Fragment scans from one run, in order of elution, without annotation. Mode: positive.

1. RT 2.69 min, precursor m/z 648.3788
95.049 17.5
111.045 18.9
112.050 19.9
133.085 61.2
155.067 18.9
175.094 24.1
177.109 20.6
215.063 22.3
261.132 33.3
267.132 18.9
366.902 15.1
381.130 14.4
432.480 19.6
484.992 16.1
487.205 13.7
499.267 16.1
533.505 16.1
545.780 15.8
547.109 18.6
550.742 15.8
585.927 13.7
587.121 14.8
587.340 21.0
605.284 19.9
631.359 49.5
632.353 13.4
633.373 16.8
648.379 100.0

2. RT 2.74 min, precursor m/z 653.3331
89.057 3.8
134.096 10.3
185.024 8.7
255.049 6.5
323.216 5.3
337.111 5.4
343.113 9.1
399.097 3.5
401.248 3.8
403.953 6.8
407.007 5.7
408.267 6.5
423.915 3.9
505.796 3.3
505.854 4.7
508.998 3.8
567.277 4.4
583.336 6.5
599.600 5.3
603.564 3.6
604.253 5.8
613.593 7.6
614.135 4.5
634.360 5.5
650.397 3.9
650.555 4.0
651.366 5.3
653.333 100.0

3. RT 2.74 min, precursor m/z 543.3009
129.050 54.9
133.084 92.9
173.092 63.7
177.112 100.0
195.129 46.0
228.915 43.4
229.929 45.1
250.909 56.6
251.080 46.0
254.969 38.1
306.911 45.1
320.929 50.4
330.992 42.5
339.924 42.5
366.898 44.2
370.100 44.2
395.100 54.0
454.076 43.4
454.932 41.6
462.045 48.7
466.848 45.1
489.050 63.7
498.483 59.3
499.303 60.2
500.281 47.8
507.489 63.7
538.241 41.6
543.298 55.8

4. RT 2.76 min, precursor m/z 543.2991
95.011 25.4
129.057 26.4
133.082 55.9
155.075 36.0
173.066 33.5
177.112 24.9
211.053 33.5
228.900 31.0
375.423 26.9
395.230 37.6
395.475 27.4
396.025 26.4
404.804 24.9
433.937 26.4
442.497 28.9
453.199 26.4
481.326 25.4
497.227 73.1
498.223 28.9
498.491 59.9
498.748 34.0
502.172 28.9
502.435 27.4
507.495 47.2
509.990 31.5
516.506 25.9
522.456 29.4
543.295 100.0

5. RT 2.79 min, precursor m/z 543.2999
89.057 26.0
99.043 24.3
117.057 26.8
125.061 27.7
129.057 29.8
133.084 27.7
134.090 26.4
155.071 37.0
181.052 25.1
195.123 21.7
199.097 57.9
221.134 26.8
231.115 21.3
247.946 35.7
253.210 23.4
305.157 22.6
321.923 20.8
346.897 24.3
425.279 23.4
498.494 31.5
499.005 24.7
500.503 26.8
507.451 30.6
507.756 30.2
519.008 22.6
520.512 21.7
541.263 54.1
543.301 100.0

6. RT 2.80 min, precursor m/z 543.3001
89.065 12.2
91.067 11.0
99.046 10.8
111.040 13.5
113.061 12.7
114.103 10.6
125.060 12.7
133.088 22.9
155.070 19.4
157.087 14.3
173.078 11.2
177.112 11.2
225.084 14.9
232.923 10.0
239.141 10.2
284.184 10.4
337.944 11.2
342.796 12.5
349.130 10.2
413.938 13.7
455.271 12.0
481.269 10.6
498.499 10.6
507.505 13.7
510.000 25.7
514.033 11.6
517.171 11.2
543.300 100.0

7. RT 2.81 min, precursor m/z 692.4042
89.059 35.7
99.042 29.3
131.070 15.2
133.089 33.8
137.061 21.7
155.068 34.6
177.110 18.6
195.134 18.2
219.114 17.1
221.137 31.6
239.157 14.8
254.998 13.3
259.010 18.6
265.951 15.2
272.914 19.0
274.875 21.7
393.205 23.6
404.964 12.2
448.686 28.1
525.304 16.7
530.062 25.1
585.528 19.0
636.931 16.7
675.383 33.1
676.164 17.1
676.383 14.1
690.287 14.5
692.403 100.0

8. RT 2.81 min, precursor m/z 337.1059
85.025 34.0
89.058 64.1
99.044 30.1
111.040 40.9
133.086 86.2
144.077 31.0
151.098 31.0
175.099 30.1
187.066 30.1
195.126 24.1
203.081 32.0
209.062 27.6
219.132 25.1
233.069 27.1
241.141 25.6
252.086 24.6
252.120 30.1
254.151 32.0
254.845 26.1
254.956 24.6
263.144 29.6
297.885 24.6
307.158 26.1
309.168 26.6
318.189 26.6
327.177 24.1
335.168 30.5
337.104 100.0

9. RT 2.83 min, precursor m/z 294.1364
89.061 16.7
119.085 17.0
144.073 10.0
154.032 8.0
155.092 7.7
173.009 15.4
176.063 15.7
183.080 19.0
183.179 6.2
190.788 2.8
196.079 15.7
199.134 11.3
203.115 17.7
207.052 14.1
212.022 12.3
217.050 10.8
232.135 13.9
233.076 11.6
235.046 16.5
241.138 17.7
253.897 11.6
254.921 13.6
257.043 13.9
259.052 11.3
271.127 11.3
292.135 13.6
294.136 100.0

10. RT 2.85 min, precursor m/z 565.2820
133.087 2.9
135.035 2.8
135.099 3.1
143.991 2.9
177.111 8.3
205.012 3.8
257.094 2.9
273.861 3.8
309.189 4.1
337.093 2.2
339.125 3.0
361.004 2.9
377.978 4.1
434.720 2.5
452.091 4.7
459.911 3.4
500.490 2.7
503.996 2.5
507.501 3.3
541.553 2.7
545.315 4.9
547.327 11.0
548.328 2.5
549.301 2.8
550.374 2.6
560.964 2.5
563.326 2.7
565.281 100.0

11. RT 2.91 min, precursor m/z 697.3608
133.083 5.7
209.971 3.6
243.043 4.2
255.052 5.2
274.829 3.8
277.098 4.9
287.202 5.9
366.156 5.1
399.398 4.0
554.176 4.2
569.120 7.8
584.979 3.8
601.461 3.0
607.267 4.2
608.286 3.3
609.303 3.9
610.309 4.6
623.114 4.6
632.418 4.2
657.275 7.2
676.371 4.0
676.516 4.7
678.409 4.9
680.415 3.6
693.419 3.0
694.439 5.0
694.682 6.8
697.360 100.0

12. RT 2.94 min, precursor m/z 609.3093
89.059 23.2
133.086 40.0
134.084 12.2
177.111 14.2
192.991 10.8
217.000 10.4
221.142 17.0
295.112 9.1
311.196 13.9
340.922 10.0
343.389 11.1
353.206 9.1
385.169 11.1
459.169 8.9
459.297 10.2
462.498 8.9
469.355 16.6
489.055 11.7
500.934 14.2
518.999 9.7
531.496 11.1
548.333 12.8
570.297 8.6
590.706 9.1
591.352 10.0
591.378 17.0
592.369 10.4
609.307 100.0

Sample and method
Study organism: Homo sapiens
MS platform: maXis
Material: personal beauty product
Method: UPLC-Q-TOF maXis positive mode
Data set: Personal Beauty products used during T0 and T7-T9
